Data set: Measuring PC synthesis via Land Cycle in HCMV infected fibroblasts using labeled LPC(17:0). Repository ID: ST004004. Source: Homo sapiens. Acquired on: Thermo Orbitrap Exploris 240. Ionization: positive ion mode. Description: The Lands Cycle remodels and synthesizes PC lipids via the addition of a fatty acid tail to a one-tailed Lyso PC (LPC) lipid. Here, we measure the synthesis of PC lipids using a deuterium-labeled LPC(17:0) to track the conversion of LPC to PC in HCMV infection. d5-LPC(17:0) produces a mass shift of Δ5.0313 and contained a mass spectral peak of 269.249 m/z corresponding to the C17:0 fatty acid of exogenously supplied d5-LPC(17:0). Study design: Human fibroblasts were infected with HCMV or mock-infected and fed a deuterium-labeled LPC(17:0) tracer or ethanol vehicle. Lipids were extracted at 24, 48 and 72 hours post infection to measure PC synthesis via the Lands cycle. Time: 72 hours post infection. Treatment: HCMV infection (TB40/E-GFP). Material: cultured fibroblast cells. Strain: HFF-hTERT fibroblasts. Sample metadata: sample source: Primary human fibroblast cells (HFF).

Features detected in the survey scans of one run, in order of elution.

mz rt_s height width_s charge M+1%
1002.9407 786 1.4e5 7 - -
975.9131 786 1.1e5 7 - -
820.7904 786 8.4e4 3 1 69
741.6516 786 7.7e4 5 1 40
811.7570 786 5.6e4 57 - -
736.6961 786 8.9e4 5 - -
953.7924 786 6.4e4 4 - -
1028.9567 787 5.3e4 23 - -
968.8419 788 1.8e5 5 1 82
922.9145 788 1.5e5 4 1 70
1052.9356 788 9.8e4 5 1 80
1458.2745 788 7.9e4 24 - -
858.8050 789 4.7e5 6 1 75
838.8211 789 1.2e5 5 1 60
894.8472 789 1.2e5 9 1 58
816.7582 789 1.0e5 4 - -
843.7763 789 7.8e4 4 - -
971.8821 789 7.3e4 14 - -
844.7907 789 6.9e4 7 - -
979.9450 789 5.5e4 7 - -
774.7114 790 6.5e5 6 1 64
779.6668 790 3.5e5 6 1 62
795.6408 790 9.6e4 6 1 54
845.7932 791 7.4e4 4 - -
782.7741 791 4.0e5 4 1 60
959.8819 791 3.4e5 13 - -
698.6803 791 2.1e5 5 1 58
1042.9724 791 2.1e5 9 1 92
719.6098 791 7.5e4 3 - -
740.7272 791 6.7e4 3 - -
768.7575 791 6.4e4 6 - -
1004.9544 791 5.5e4 12 - -
994.8574 792 3.6e5 6 1 74
864.8365 792 1.2e5 6 1 74
948.9308 792 1.1e5 6 1 63
999.8125 792 9.4e4 5 1 59
1078.9518 793 1.6e5 6 1 101
963.8340 793 1.2e5 9 1 55
454.2281 793 5.3e4 37 - -
958.8788 794 5.1e5 13 - -
766.7427 794 2.1e5 5 1 47
894.8261 794 1.9e5 4 1 60
1374.1813 794 1.8e5 19 - -
920.8628 794 1.4e5 9 1 58
1054.2957 794 1.3e5 4 2 187
751.7058 794 1.1e5 3 - -
806.7741 794 8.4e4 3 - -
1044.9791 794 8.3e4 8 - -
1008.8940 794 6.6e4 11 1 77
979.9237 794 6.5e4 4 - -
978.9198 794 6.5e4 3 - -
1378.1328 794 6.2e4 23 1 101
869.7918 794 5.8e4 6 - -
794.7740 795 2.8e5 5 1 49
745.6253 795 2.3e5 5 1 70
762.7115 795 2.1e5 4 1 49
1436.3138 795 1.2e5 3 1 100
846.8049 795 1.1e5 4 1 71
780.7584 795 8.8e4 4 - -
944.8417 795 8.0e4 5 1 94
1457.2711 795 7.2e4 25 - -
484.2751 795 6.1e4 98 - -
447.3468 795 5.3e4 33 - -
587.4558 795 5.1e4 51 - -
884.8205 796 1.1e5 5 1 55
767.6671 796 1.0e5 5 1 56
800.7270 796 1.6e5 5 1 54
805.6822 796 7.0e4 3 1 69
1373.1779 797 1.9e5 23 - -
920.8416 798 1.9e5 6 1 79
1054.9515 798 1.6e5 5 1 71
1030.9724 798 7.2e4 6 1 65
1459.2834 798 6.8e4 14 - -
925.7968 798 6.5e4 6 1 65
970.8574 799 2.8e5 5 1 67
946.8788 799 1.6e5 8 - -
1004.9356 799 1.1e5 6 1 92
975.8129 799 6.7e4 5 1 57
1380.1458 799 5.5e4 16 1 75
1375.1903 800 1.7e5 17 1 73
1068.9887 800 8.9e4 10 1 100
913.8179 800 2.8e5 5 1 54
771.6409 800 2.0e5 6 1 56
950.9102 800 1.5e5 5 1 38
978.9411 800 1.4e5 7 1 61
792.7582 800 1.1e5 5 1 49
1080.9673 800 9.0e4 7 1 68
1460.2894 800 5.7e4 16 - -
820.7898 801 1.4e5 7 1 69
288.9219 801 6.7e4 71 - -
996.8734 802 1.9e5 6 1 73
910.8361 803 1.2e5 6 1 79
826.7427 804 2.0e5 5 1 72
831.6979 804 1.1e5 5 1 61
1030.9512 804 5.7e4 10 1 96
1018.9724 805 4.5e5 6 1 77
1091.3056 805 1.2e5 5 2 155
1004.9567 805 1.2e5 5 1 59
946.8577 805 1.0e5 7 1 91
1095.3030 805 5.5e4 3 - -
939.8338 805 1.7e5 6 1 68
976.9258 806 6.1e4 6 1 77
482.4284 806 4.9e4 15 - -
743.6671 807 1.9e5 5 1 76
822.8052 807 1.8e5 4 1 59
1011.9129 807 5.6e4 14 - -
738.7117 808 2.0e5 4 1 61
370.3548 808 1.4e5 6 - -
797.6563 809 3.0e5 5 1 58
846.8047 809 2.4e5 6 1 67
818.7739 809 2.2e5 5 1 55
965.8496 809 2.0e5 7 1 66
981.8234 809 5.4e4 6 - -
626.2332 809 5.2e4 38 - -
1044.9882 810 5.7e5 7 1 69
803.7376 810 1.7e5 5 1 51
1030.9726 810 1.2e5 7 1 61
1002.9410 810 9.5e4 6 1 59
832.7894 810 8.2e4 5 1 56
573.4917 810 5.1e4 7 - -
766.5800 810 5.2e4 51 - -
848.8212 812 9.7e4 5 1 58
866.8525 812 7.6e4 4 1 65
950.9463 812 6.8e4 5 - -
951.9498 812 6.7e4 4 - -
764.7274 813 9.8e4 7 1 54
769.6835 813 4.9e4 5 1 65
986.9101 814 5.5e5 10 1 70
1128.8153 814 1.7e5 4 2 144
991.8654 814 1.1e5 9 1 66
1010.9097 814 6.6e4 15 - -
922.8780 814 5.4e4 11 1 82
379.1306 814 5.2e4 56 - -
1080.9676 814 5.2e4 7 - -
896.8412 814 2.3e5 4 1 52
1071.0044 814 2.3e5 8 1 76
980.9352 814 1.1e5 4 1 75
1032.9860 814 6.9e4 11 - -
1485.3026 814 6.3e4 25 - -
876.9092 814 5.8e4 3 - -
1401.2093 815 1.6e5 21 1 90
972.8731 815 1.5e5 11 1 69
802.7428 815 1.0e5 6 1 66
886.8361 815 8.6e4 5 1 70
1056.9670 815 8.0e4 9 1 82
1487.3143 815 4.9e4 27 - -
948.8943 816 1.2e5 8 1 51
1036.9257 816 5.1e4 4 - -
1406.1639 816 5.0e4 21 1 94
1006.9512 817 3.9e5 5 1 77
998.8890 817 8.2e4 9 1 76
810.8054 818 3.0e5 4 1 54
927.8123 818 1.8e5 5 1 69
1403.2211 818 1.3e5 21 - -
623.5759 818 8.7e4 7 1 58
992.9355 818 6.7e4 3 1 86
731.6671 819 4.0e5 5 1 57
726.7117 819 1.8e5 5 1 54
1059.0037 819 5.9e4 7 - -
779.7376 820 3.0e5 4 1 48
808.7895 820 1.9e5 5 1 56
974.9098 820 1.3e5 8 1 80
649.5914 820 9.3e4 7 1 54
735.7006 820 8.7e4 3 - -
990.9201 820 5.9e4 4 - -
773.6562 821 6.2e5 5 1 59
794.7739 821 6.0e5 5 1 55
1492.3774 821 5.0e5 4 1 116
1032.9668 821 3.0e5 6 1 85
1487.4217 821 3.0e5 3 1 106
825.6698 821 1.7e5 5 1 56
953.8283 821 1.6e5 5 1 62
834.8051 821 1.4e5 6 1 72
842.6600 821 1.0e5 4 - -
1147.9587 821 9.0e4 5 1 98
766.7428 821 8.4e4 5 - -
990.9571 821 7.6e4 4 1 81
815.6412 821 7.3e4 3 1 61
1571.5159 821 7.2e4 3 - -
912.8513 821 6.6e4 3 - -
1019.9546 821 4.9e4 4 - -
828.7583 822 1.2e5 5 1 58
1404.2273 822 1.1e5 13 - -
1097.0202 822 5.7e4 9 - -
1488.3215 822 5.7e4 13 - -
593.4659 822 5.0e4 44 - -
1165.8243 823 1.8e5 4 2 191
412.1885 823 5.2e4 53 - -
852.8007 823 5.0e4 23 - -
1169.3215 824 8.2e4 3 - -
941.8506 824 7.3e4 3 - -
1012.9247 824 6.5e4 21 1 90
681.4831 824 5.2e4 13 - -
936.8937 824 4.5e5 5 1 58
1020.9880 824 3.1e5 3 1 60
882.7589 824 5.4e4 20 - -
1000.9256 824 5.1e4 7 1 91
820.7896 825 9.1e4 5 1 62
783.6980 826 6.7e5 6 1 60
862.8362 826 6.7e5 7 1 71
799.6720 826 1.3e5 6 1 69
848.8204 827 1.2e5 7 1 78
967.8656 828 2.2e5 7 1 70
974.8885 828 1.1e5 8 1 70
488.3006 828 5.5e4 75 - -
1047.0038 828 5.5e5 6 1 79
854.7735 828 3.6e5 4 1 68
938.8670 828 2.5e5 5 1 76
859.7288 828 1.9e5 4 1 64
1032.9880 828 1.2e5 7 1 63
1004.9565 828 7.4e4 6 1 73
1373.1769 828 5.8e4 5 - -
1429.2404 829 1.0e5 20 1 90
1044.9882 829 5.8e4 7 - -
878.8159 830 8.3e4 7 - -
1009.8545 830 5.2e4 7 1 95
1073.0201 831 6.2e5 7 1 66
1059.0038 831 1.2e5 7 1 74
1202.3343 831 8.2e4 3 2 182
993.8808 832 2.1e5 7 1 75
1030.9726 832 6.9e4 7 1 90
379.1306 832 6.9e4 21 - -
838.8368 832 5.7e4 3 - -
759.6982 833 8.3e4 4 1 51
771.6980 833 4.4e5 5 1 56
766.7428 833 4.4e5 5 1 57
850.8362 833 4.0e5 5 1 68
804.7585 833 1.8e5 5 1 53
809.7137 833 8.7e4 5 1 66
787.6718 833 7.9e4 4 - -
1019.8967 833 7.7e4 7 1 87
808.7894 833 6.3e4 3 - -
888.8519 834 1.2e5 4 1 72
1000.9046 834 9.2e4 6 1 86
1084.9981 834 5.6e4 4 - -
1014.9411 835 3.5e5 6 1 65
1099.0355 835 2.3e5 5 1 70
1431.2522 835 9.0e4 21 - -
950.9096 835 7.0e4 5 - -
1061.0171 836 6.8e4 13 - -
878.8160 837 9.6e4 4 - -
1008.9671 837 8.1e4 3 1 86
1004.9929 837 5.2e4 5 - -
504.3128 837 5.1e4 14 - -
924.8727 838 1.6e5 5 1 76
929.8285 838 6.7e4 5 - -
904.9404 838 6.5e4 4 - -
803.8205 838 5.0e4 3 - -
353.2661 838 4.9e4 79 - -
976.9255 839 9.9e4 10 1 76
830.7740 840 7.3e4 5 1 43
1239.3444 840 5.1e4 3 2 226
950.8889 841 3.6e5 4 1 73
1034.9823 841 2.1e5 4 1 72
955.8444 841 1.0e5 5 - -
1002.9409 842 9.1e4 6 1 71
482.4284 842 5.4e4 25 - -
1087.0354 842 7.5e4 6 - -
946.9147 842 6.1e4 4 - -
397.1412 842 5.5e4 33 - -
878.8162 843 8.8e4 6 - -
1060.9981 843 5.9e4 4 - -
518.4499 843 4.9e4 12 - -
775.6722 844 2.1e5 5 1 50
824.8214 844 2.0e5 5 1 64
796.7899 844 1.7e5 4 1 53
976.9042 844 1.2e5 6 1 89
1496.4095 844 9.4e4 3 1 117
1432.2579 844 8.1e4 16 - -
209.1172 845 5.8e5 63 - -
822.8051 846 6.1e5 5 1 59
807.7687 846 3.2e5 5 1 80
1522.4240 846 2.7e5 4 1 108
836.8204 846 2.3e5 5 1 62
1517.4687 846 2.1e5 3 1 83
862.8359 846 1.8e5 5 1 55
853.7006 846 1.5e5 5 1 54
856.7889 846 1.5e5 4 1 83
1018.9877 846 1.1e5 4 1 54
1175.9902 846 9.4e4 4 1 94
870.6904 846 8.8e4 3 - -
625.2358 846 7.3e4 53 1 57
861.7445 846 5.8e4 4 - -
835.2375 846 5.1e4 130 - -
928.8310 846 5.0e4 7 - -
964.9253 847 6.6e5 5 1 59
801.6874 847 5.0e5 5 1 67
1548.4396 847 4.4e5 4 1 119
1049.0193 847 3.7e5 5 1 77
1543.4841 847 2.6e5 4 1 134
878.8168 847 1.3e5 26 - -
763.7307 847 1.2e5 5 1 45
969.8820 847 1.1e5 4 1 82
940.8834 847 1.0e5 5 - -
1035.0035 847 9.6e4 3 - -
1047.0206 847 6.5e4 3 - -
843.6716 847 6.1e4 3 - -
1276.8542 847 1.1e5 3 2 193
1280.8499 847 6.2e4 3 - -
681.4829 847 5.6e4 41 - -
1032.9879 849 8.2e4 6 1 72
1457.2714 849 7.8e4 22 1 98
532.4479 849 5.2e4 109 - -
1075.0357 850 6.1e5 6 1 81
995.8963 850 2.0e5 7 1 91
1061.0198 850 1.4e5 6 1 79
954.8472 850 5.4e4 30 - -
890.8675 851 1.4e5 6 - -
891.8707 851 1.3e5 5 - -
811.7296 851 1.1e5 6 1 57
806.7739 852 2.2e5 5 - -
1021.9121 852 1.3e5 7 1 86
1016.9567 853 4.5e5 7 1 76
1101.0511 853 3.3e5 5 1 82
882.8047 853 2.0e5 6 1 72
966.8990 853 1.8e5 4 1 57
887.7602 853 9.8e4 4 1 71
1459.2838 854 7.1e4 15 - -
1087.0358 854 6.3e4 7 1 98
1313.8624 855 1.2e5 3 2 185
1127.0668 855 5.6e4 7 1 82
1042.9724 856 9.9e4 7 1 71
768.7584 856 7.3e4 3 - -
773.7139 857 1.2e5 5 1 46
852.8519 857 1.1e5 5 1 68
832.7896 857 7.6e4 5 1 63
794.7740 858 2.0e5 6 1 56
878.8674 858 1.9e5 6 1 77
799.7293 858 1.9e5 5 1 56
866.8688 858 6.9e4 3 - -
916.8833 858 5.4e4 4 1 76
948.9302 860 6.9e4 6 1 70
1460.2892 860 5.0e4 16 - -
1004.9566 861 6.2e4 5 1 65
1033.0242 861 6.0e4 4 1 66
952.9041 861 6.2e4 3 - -
1351.3725 862 1.8e5 5 2 128
978.9203 863 6.4e4 4 - -
858.8050 864 6.8e4 4 1 80
942.8992 864 5.5e4 3 - -
1004.9354 865 6.2e4 5 - -
209.1172 866 5.7e5 26 - -
1281.0521 868 3.9e5 5 1 98
992.9567 868 3.4e5 5 1 66
1077.0513 868 2.2e5 5 1 72
1365.1457 868 1.4e5 5 1 101
1286.0076 868 1.2e5 3 1 73
852.8520 869 4.2e5 4 1 68
864.8517 869 1.2e5 5 1 73
1548.5189 869 1.1e5 2 - -
838.8363 869 1.0e5 4 1 83
997.9125 869 8.1e4 4 1 72
855.7165 869 5.6e4 4 - -
1042.9858 869 5.3e4 3 - -
1178.0072 869 5.1e4 3 - -
824.8209 870 3.1e5 4 1 59
803.7031 870 2.7e5 4 1 59
1552.4707 870 1.4e5 3 1 108
1387.8825 870 1.0e5 3 2 194
884.8207 870 9.9e4 4 1 59
1021.0036 870 7.0e4 4 - -
1024.9311 870 5.1e4 5 - -
1018.9722 870 2.8e5 7 1 97
1103.0665 870 2.0e5 7 1 72
878.8674 870 1.6e5 5 1 58
850.8362 870 1.2e5 5 1 57
829.7184 870 1.1e5 5 1 66
835.8041 870 7.8e4 9 1 65
1023.9276 872 8.7e4 6 - -
1129.0822 874 9.3e4 5 1 89
209.1171 874 5.7e5 3 - -
1044.9883 874 1.3e5 7 1 88
484.2750 874 5.8e4 7 - -
918.8986 875 9.2e4 5 1 54
794.4464 875 5.3e4 15 - -
1424.8910 876 1.1e5 3 2 139
834.8053 876 1.0e5 5 - -
839.7604 876 6.3e4 5 1 72
1071.0047 878 5.4e4 7 1 64
209.1172 879 5.7e5 7 - -
860.8207 881 1.0e5 5 1 49
827.7607 881 7.1e4 4 - -
906.8986 881 6.6e4 5 - -
944.9148 881 6.0e4 3 1 84
1461.9010 882 9.3e4 3 2 153
822.8052 882 7.1e4 6 - -
907.9018 882 6.3e4 3 - -
1263.1868 883 1.2e5 5 1 86
1006.9510 885 5.2e4 4 - -
1032.9669 887 6.7e4 4 1 78
1020.9876 888 5.6e4 4 - -
465.2675 888 4.9e4 11 - -
1498.9095 889 5.2e4 3 2 229
1047.0036 890 7.1e4 6 1 100
685.4350 890 6.0e4 203 - -
894.8989 893 2.3e5 5 1 62
815.7606 893 1.9e5 5 1 66
810.8051 893 1.5e5 5 1 66
1073.0199 893 8.9e4 4 1 67
836.8205 893 3.8e5 4 1 64
